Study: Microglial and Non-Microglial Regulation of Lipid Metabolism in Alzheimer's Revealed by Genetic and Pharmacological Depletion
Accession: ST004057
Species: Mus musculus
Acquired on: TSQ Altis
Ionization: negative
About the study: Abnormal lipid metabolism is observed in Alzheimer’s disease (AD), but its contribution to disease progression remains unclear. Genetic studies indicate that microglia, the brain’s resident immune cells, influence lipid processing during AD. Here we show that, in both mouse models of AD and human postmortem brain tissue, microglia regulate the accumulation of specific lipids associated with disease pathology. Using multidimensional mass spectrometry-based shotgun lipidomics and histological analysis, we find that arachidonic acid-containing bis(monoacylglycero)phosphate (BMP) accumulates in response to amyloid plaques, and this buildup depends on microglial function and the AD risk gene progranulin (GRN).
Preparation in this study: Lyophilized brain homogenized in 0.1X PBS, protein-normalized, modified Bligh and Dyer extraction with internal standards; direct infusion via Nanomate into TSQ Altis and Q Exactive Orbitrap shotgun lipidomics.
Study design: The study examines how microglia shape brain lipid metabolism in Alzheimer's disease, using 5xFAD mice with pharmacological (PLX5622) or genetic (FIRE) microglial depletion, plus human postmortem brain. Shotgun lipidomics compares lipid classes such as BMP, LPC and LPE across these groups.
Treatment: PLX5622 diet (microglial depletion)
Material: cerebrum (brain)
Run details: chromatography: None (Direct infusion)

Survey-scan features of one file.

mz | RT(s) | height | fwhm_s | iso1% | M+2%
981.4 | 39 | 2.3e4 | 9 | - | -
924.2 | 39 | 2.2e4 | 6 | - | -
843.6 | 40 | 5.2e4 | 7 | - | -
907.8 | 40 | 4.7e4 | 17 | - | -
945.9 | 40 | 4.5e4 | 5 | - | -
984.8 | 40 | 3.4e4 | 12 | - | -
625.3 | 40 | 3.3e4 | 3 | - | -
935.4 | 40 | 3.2e4 | 14 | - | -
692.5 | 40 | 3.0e4 | 12 | - | -
629.7 | 40 | 2.0e4 | 6 | - | -
947.8 | 40 | 1.5e4 | 9 | - | -
911.1 | 41 | 3.1e4 | 5 | - | -
969.0 | 41 | 2.8e4 | 3 | - | -
948.4 | 41 | 2.4e4 | 6 | - | -
993.4 | 41 | 2.2e4 | 11 | - | -
931.0 | 41 | 1.9e4 | 12 | - | -
990.3 | 42 | 1.8e4 | 9 | - | -
909.4 | 43 | 5.2e4 | 6 | - | -
806.1 | 43 | 4.3e4 | 2 | - | -
903.7 | 43 | 3.8e4 | 7 | - | -
940.4 | 43 | 3.4e4 | 3 | - | -
979.1 | 43 | 2.5e4 | 6 | - | -
677.0 | 43 | 1.9e4 | 6 | - | -
675.9 | 43 | 1.8e4 | 5 | - | -
963.5 | 43 | 4.1e4 | 24 | 66 | -
899.7 | 43 | 3.0e4 | 10 | - | -
932.5 | 43 | 2.8e4 | 10 | - | -
979.5 | 43 | 2.6e4 | 11 | - | -
914.3 | 43 | 2.5e4 | 5 | - | -
947.0 | 43 | 1.9e4 | 9 | - | -
696.1 | 43 | 1.7e4 | 13 | - | -
688.5 | 44 | 1.4e5 | 3 | - | -
922.9 | 44 | 5.0e4 | 4 | - | -
898.3 | 44 | 4.7e4 | 6 | 89 | -
821.4 | 44 | 4.3e4 | 13 | - | -
968.6 | 44 | 4.0e4 | 5 | - | -
817.2 | 44 | 3.9e4 | 6 | - | -
992.4 | 44 | 3.8e4 | 5 | - | -
902.3 | 44 | 3.6e4 | 9 | - | -
934.5 | 44 | 3.2e4 | 21 | - | -
952.9 | 44 | 2.7e4 | 8 | - | -
978.4 | 44 | 2.5e4 | 15 | - | -
977.7 | 44 | 2.5e4 | 4 | - | -
927.5 | 44 | 2.5e4 | 10 | - | -
998.6 | 44 | 2.1e4 | 7 | - | -
635.6 | 44 | 2.1e4 | 12 | - | -
667.6 | 44 | 1.9e4 | 7 | - | -
616.3 | 45 | 4.1e4 | 4 | - | -
893.6 | 45 | 3.8e4 | 23 | - | -
648.1 | 45 | 3.7e4 | 9 | - | -
982.9 | 45 | 3.7e4 | 8 | - | -
645.4 | 45 | 3.6e4 | 17 | - | -
670.5 | 45 | 3.4e4 | 14 | - | -
973.3 | 45 | 3.3e4 | 9 | - | -
957.2 | 45 | 3.2e4 | 6 | 79 | -
971.4 | 45 | 2.7e4 | 6 | - | -
987.5 | 45 | 2.7e4 | 11 | - | -
904.7 | 46 | 5.7e4 | 25 | - | -
920.7 | 46 | 5.4e4 | 4 | - | -
921.6 | 46 | 5.1e4 | 6 | - | -
690.5 | 46 | 5.1e4 | 4 | - | -
650.4 | 46 | 3.8e4 | 5 | - | -
644.5 | 46 | 3.7e4 | 10 | - | -
669.0 | 46 | 3.2e4 | 3 | - | -
853.2 | 46 | 3.2e4 | 14 | 55 | -
995.9 | 46 | 3.0e4 | 6 | 89 | -
622.6 | 46 | 2.8e4 | 6 | - | -
929.5 | 46 | 2.5e4 | 10 | - | -
980.5 | 46 | 2.3e4 | 28 | - | -
926.0 | 47 | 3.4e4 | 6 | - | -
983.4 | 47 | 3.3e4 | 7 | - | -
987.8 | 47 | 2.0e4 | 6 | - | -
896.8 | 47 | 1.8e4 | 6 | - | -
980.4 | 47 | 3.4e4 | 10 | - | -
966.9 | 47 | 3.1e4 | 22 | - | -
939.6 | 47 | 3.1e4 | 11 | - | -
871.8 | 47 | 3.0e4 | 7 | - | -
772.0 | 47 | 2.9e4 | 5 | - | -
972.3 | 47 | 2.7e4 | 11 | - | -
991.7 | 47 | 2.6e4 | 6 | - | -
657.9 | 47 | 2.6e4 | 7 | - | -
960.2 | 48 | 4.1e4 | 6 | - | -
963.8 | 48 | 2.1e4 | 4 | - | -
868.1 | 48 | 1.6e4 | 7 | - | -
852.5 | 49 | 5.4e4 | 10 | - | -
652.5 | 49 | 3.2e4 | 6 | - | -
988.9 | 49 | 3.0e4 | 19 | - | -
976.2 | 49 | 2.9e4 | 10 | - | -
930.2 | 49 | 2.9e4 | 4 | - | -
985.4 | 49 | 2.5e4 | 10 | - | -
664.4 | 49 | 2.3e4 | 10 | - | -
956.1 | 49 | 2.2e4 | 11 | - | -
636.3 | 49 | 2.2e4 | 7 | - | -
660.9 | 49 | 2.0e4 | 8 | - | -
975.3 | 50 | 4.2e4 | 14 | 25 | -
818.4 | 50 | 3.5e4 | 6 | - | -
912.1 | 50 | 3.2e4 | 10 | - | -
936.3 | 50 | 3.1e4 | 9 | - | -
949.9 | 50 | 2.8e4 | 18 | - | -
621.1 | 50 | 2.6e4 | 10 | - | -
971.9 | 50 | 2.6e4 | 6 | - | -
914.7 | 51 | 4.0e4 | 16 | - | -
923.4 | 51 | 3.5e4 | 6 | - | -
641.0 | 51 | 1.9e4 | 9 | - | -
993.0 | 51 | 1.9e4 | 10 | - | -
927.9 | 51 | 2.7e4 | 10 | - | -
981.7 | 51 | 2.4e4 | 3 | - | -
938.1 | 51 | 2.2e4 | 8 | - | -
869.0 | 52 | 4.6e4 | 13 | - | -
963.4 | 52 | 4.4e4 | 4 | - | -
959.8 | 52 | 4.2e4 | 4 | - | -
689.3 | 52 | 3.6e4 | 9 | - | -
916.6 | 52 | 3.5e4 | 33 | - | -
927.0 | 52 | 2.1e4 | 12 | - | -
692.2 | 52 | 1.9e4 | 6 | - | -
933.3 | 53 | 3.3e4 | 16 | - | -
650.0 | 53 | 1.9e4 | 7 | - | -
968.7 | 54 | 5.0e4 | 6 | - | -
944.6 | 54 | 3.7e4 | 9 | - | -
901.5 | 54 | 3.2e4 | 29 | - | -
877.0 | 54 | 2.9e4 | 6 | - | -
977.5 | 54 | 2.9e4 | 10 | - | -
801.2 | 55 | 3.6e4 | 5 | - | -
986.3 | 55 | 3.5e4 | 6 | - | -
683.7 | 55 | 3.3e4 | 7 | - | -
650.8 | 55 | 2.1e4 | 10 | - | -
963.7 | 55 | 3.4e4 | 5 | - | -
950.3 | 55 | 3.0e4 | 7 | - | -
626.4 | 55 | 3.0e4 | 6 | - | -
664.1 | 55 | 2.0e4 | 7 | - | -
686.6 | 56 | 1.3e6 | 3 | - | -
734.4 | 56 | 4.6e4 | 8 | - | -
997.4 | 57 | 3.2e4 | 12 | - | -
645.6 | 57 | 2.2e4 | 4 | - | -
606.4 | 58 | 2.7e4 | 8 | - | -
